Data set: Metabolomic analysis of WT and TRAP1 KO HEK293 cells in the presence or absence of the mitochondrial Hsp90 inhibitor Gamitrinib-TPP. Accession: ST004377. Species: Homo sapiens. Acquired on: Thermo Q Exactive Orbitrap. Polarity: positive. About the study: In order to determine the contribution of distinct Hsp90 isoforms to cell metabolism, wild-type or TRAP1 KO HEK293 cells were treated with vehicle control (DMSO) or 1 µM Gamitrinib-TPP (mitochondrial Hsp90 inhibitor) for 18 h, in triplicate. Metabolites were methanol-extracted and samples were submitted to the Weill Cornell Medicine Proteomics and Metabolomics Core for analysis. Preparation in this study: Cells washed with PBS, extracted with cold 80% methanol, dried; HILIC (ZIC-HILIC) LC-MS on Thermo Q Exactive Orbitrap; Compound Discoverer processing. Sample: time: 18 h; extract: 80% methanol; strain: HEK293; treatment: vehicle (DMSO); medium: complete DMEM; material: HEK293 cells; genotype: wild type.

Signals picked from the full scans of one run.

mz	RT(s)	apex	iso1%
192.102	448	5.9e4	-
127.050	448	2.4e4	-
127.112	448	2.4e4	-
132.121	448	2.2e4	-
221.092	448	2.2e4	-
108.056	448	2.0e4	-
220.069	449	3.3e4	-
78.956	450	3.7e4	-
94.045	450	3.2e4	-
304.899	450	2.4e4	-
274.043	450	2.3e4	-
174.160	450	2.0e4	-
320.075	450	2.0e4	-
147.053	450	1.9e4	-
256.175	450	1.8e4	-
122.547	450	1.8e4	-
155.054	452	1.0e5	-
132.116	453	5.4e4	-
86.099	453	2.4e4	-
84.057	453	2.0e4	-
176.029	454	9.5e4	-
180.077	454	7.3e4	-
100.051	454	3.1e4	-
471.154	454	2.9e4	-
274.113	454	2.6e4	-
292.044	454	2.6e4	-
529.092	454	2.4e4	-
143.118	454	2.2e4	-
416.057	454	2.1e4	-
199.085	454	1.8e4	-
138.066	455	8.7e4	-
301.151	455	8.6e4	-
383.146	455	4.1e4	-
239.139	455	3.2e4	-
411.145	455	3.0e4	-
186.039	455	2.7e4	-
164.057	455	2.2e4	-
147.113	455	2.2e4	-
75.031	455	2.1e4	-
236.021	455	1.8e4	-
